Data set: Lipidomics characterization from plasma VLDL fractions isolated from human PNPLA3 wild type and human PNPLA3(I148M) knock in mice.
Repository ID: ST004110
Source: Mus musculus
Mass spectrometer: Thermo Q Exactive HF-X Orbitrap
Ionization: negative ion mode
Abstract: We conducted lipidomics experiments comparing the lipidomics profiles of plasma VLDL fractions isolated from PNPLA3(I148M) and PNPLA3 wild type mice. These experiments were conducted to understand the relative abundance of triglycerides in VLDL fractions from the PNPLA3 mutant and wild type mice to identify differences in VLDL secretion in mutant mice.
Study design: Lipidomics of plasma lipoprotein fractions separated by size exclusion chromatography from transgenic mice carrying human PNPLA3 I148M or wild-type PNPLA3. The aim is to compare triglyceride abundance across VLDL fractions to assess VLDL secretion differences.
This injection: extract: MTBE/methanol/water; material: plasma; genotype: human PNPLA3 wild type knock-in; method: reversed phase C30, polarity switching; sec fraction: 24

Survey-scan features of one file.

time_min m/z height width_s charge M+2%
25.39 266.9103 1.2e5 10 - -
25.39 323.1476 1.2e5 5 - -
25.39 297.1685 1.1e5 4 - -
25.39 401.1792 1.0e5 4 - -
25.39 582.8802 9.6e4 7 - -
25.39 441.2220 9.1e4 5 - -
25.39 343.9952 8.7e4 5 - -
25.39 245.0891 7.9e4 13 - -
25.39 301.1526 7.8e4 6 - -
25.39 213.0488 7.5e4 4 - -
25.39 321.1320 7.1e4 5 - -
25.39 469.1661 7.1e4 5 - -
25.39 411.2117 6.9e4 4 - -
25.39 437.1904 6.5e4 5 - -
25.40 367.9070 2.5e5 10 - -
25.40 260.9162 2.0e5 6 - -
25.40 248.9442 1.8e5 11 - -
25.40 249.0073 1.6e5 13 - -
25.40 341.1582 1.6e5 9 - -
25.40 387.1637 1.3e5 7 - -
25.40 328.9040 1.3e5 7 - -
25.40 273.0846 1.2e5 11 - -
25.40 487.2275 1.2e5 5 - -
25.40 276.9734 1.2e5 5 - -
25.40 200.9190 1.1e5 42 - -
25.40 257.9189 1.0e5 8 - -
25.40 327.0925 8.4e4 9 - -
25.40 471.2323 8.4e4 5 - -
25.40 349.8750 7.0e4 7 - -
25.40 336.9423 6.6e4 6 - -
25.41 390.8706 2.1e5 11 - -
25.41 288.9366 1.8e5 28 - -
25.41 475.8087 1.4e5 6 - -
25.41 202.9179 1.2e5 15 - -
25.41 568.7720 1.1e5 4 - -
25.41 285.9090 1.1e5 26 - -
25.41 416.8471 8.8e4 5 - -
25.41 356.9243 7.5e4 5 - -
25.41 248.7299 7.4e4 20 - -
25.41 209.9266 7.1e4 8 - -
25.43 232.9315 2.6e5 7 - -
25.43 272.9593 1.8e5 6 - -
25.43 229.9372 1.3e5 6 - -
25.43 303.8869 1.0e5 10 - -
25.43 341.1080 6.4e4 7 - -
25.44 498.7867 2.4e5 4 - -
25.44 247.9831 2.4e5 6 - -
25.44 207.9308 2.3e5 5 - -
25.44 250.9809 1.7e5 7 - -
25.44 239.9496 1.7e5 4 - -
25.44 259.9360 1.5e5 11 - -
25.44 496.7901 1.5e5 4 - -
25.46 215.8682 2.1e5 8 - -
25.46 249.9639 1.2e5 7 - -
25.47 249.0020 1.4e5 20 - -
25.47 301.8889 1.2e5 11 - -
25.47 249.1188 6.8e4 20 - -
25.47 246.9603 6.1e4 7 - -
25.49 212.9105 1.9e5 17 - -
25.56 249.0498 2.4e5 18 - -
25.59 243.0602 6.6e4 13 - -
25.62 215.8682 2.5e5 5 - -
25.62 250.9811 2.1e5 4 - -
25.62 217.8653 1.8e5 4 - -
25.62 222.8781 1.3e5 12 - -
25.62 247.9831 1.3e5 3 - -
25.62 209.9264 1.1e5 3 - -
25.62 219.8784 1.1e5 4 - -
25.62 220.8774 9.2e4 19 - -
25.62 221.8786 6.3e4 17 - -
25.62 224.8800 6.1e4 7 - -
25.62 218.8779 5.9e4 10 - -
25.65 216.8794 7.7e4 17 - -
25.70 248.8972 2.5e5 26 - -
25.70 372.9017 1.6e5 32 - -
25.70 203.0599 1.2e5 33 - -
25.70 226.9177 5.8e4 15 - -
25.71 434.8722 7.5e4 23 - -
25.73 233.1255 1.3e5 26 - -
25.73 440.8894 1.1e5 25 - -
25.73 207.8367 8.0e4 8 - -
25.73 502.8601 6.7e4 23 - -
25.74 248.9397 1.1e5 11 - -
25.74 570.8472 7.6e4 16 - -
25.81 209.9264 2.5e5 6 - -
25.81 299.9192 2.3e5 6 - -
25.81 365.8844 1.4e5 6 - -
25.81 248.9494 8.5e4 12 - -
25.81 363.8764 8.2e4 19 - -
25.81 322.8870 8.0e4 11 - -
25.81 273.0340 6.7e4 17 - -
25.86 249.0416 1.9e5 7 - -
25.86 236.9301 1.3e5 5 - -
26.00 508.8765 7.4e4 30 - -
26.06 229.9374 1.3e5 5 - -
26.06 319.8898 5.7e4 17 - -
26.12 249.0423 2.5e5 5 - -
26.16 260.9163 1.1e5 5 - -
26.16 224.9416 9.3e4 57 - -
26.19 248.9450 1.0e5 35 - -
26.37 249.0021 8.1e4 20 - -
26.39 248.9972 8.3e4 6 - -
26.43 248.9062 8.8e4 12 - -
26.48 322.8871 1.8e5 9 - -
26.48 209.9265 1.6e5 5 - -
26.48 237.9305 1.6e5 5 - -
26.48 250.9811 1.5e5 4 - -
26.48 260.9162 9.2e4 10 - -
26.48 239.9029 8.5e4 5 - -
26.48 222.8781 8.2e4 6 - -
26.48 256.8811 6.7e4 27 - -
26.48 288.9366 6.3e4 5 - -
26.49 202.9179 1.6e5 69 - -
26.52 249.0423 1.8e5 12 - -
26.57 248.9973 7.5e4 5 - -
26.60 232.9318 7.1e4 6 - -
26.62 248.9045 1.6e5 4 - -
26.62 249.0499 1.5e5 10 - -
26.69 200.9191 1.8e5 76 - -
26.77 248.9040 2.0e5 16 - -
26.84 352.8543 1.1e5 6 - -
26.84 250.8474 5.9e4 6 - -
26.84 225.8971 5.8e4 6 - -
26.92 248.9493 7.4e4 7 - -
26.97 248.9386 6.3e4 8 - -
26.98 249.0022 8.1e4 24 - -
27.03 226.8009 6.3e4 40 - -
27.04 324.8689 6.0e4 37 - -
27.09 390.8714 1.1e5 4 - -
27.09 232.9316 9.6e4 6 - -
27.09 303.9139 9.1e4 6 - -
27.09 299.9189 8.5e4 8 - -
27.12 248.9973 9.8e4 37 - -
27.15 272.8990 6.3e4 105 - -
27.24 248.9049 2.0e5 12 - -
27.26 225.8971 1.8e5 4 - -
27.26 215.8682 1.1e5 3 - -
27.26 246.8526 9.1e4 23 - -
27.27 249.0488 2.4e5 46 - -
27.39 248.8980 2.5e5 30 - -
27.39 236.9297 2.3e5 4 - -
27.39 209.9266 1.2e5 4 - -
27.39 250.9808 8.8e4 9 - -
27.39 390.8718 8.6e4 5 - -
27.39 237.9306 8.3e4 14 - -
27.65 248.9493 1.0e5 29 - -
27.75 224.9410 6.0e4 14 - -
27.77 248.9450 1.2e5 5 - -
27.78 248.8501 7.2e4 9 - -
27.78 225.8971 6.8e4 18 - -
27.83 224.8951 6.0e4 104 - -
27.93 214.8791 8.2e4 12 - -
27.97 248.9494 1.1e5 7 - -
28.01 331.9729 6.0e4 21 - -
28.03 249.0504 1.7e5 5 - -
28.15 249.0502 2.1e5 4 - -
28.19 248.9973 1.5e5 48 - -
28.38 224.9446 8.7e4 71 - -
28.39 248.8503 6.0e4 7 - -
28.39 247.1053 5.9e4 18 - -
28.42 208.0725 7.1e4 6 - -
28.54 316.9483 6.5e4 21 - -
28.59 224.9442 8.9e4 7 - -
28.71 224.9477 8.3e4 11 - -
28.77 248.9493 1.3e5 11 - -
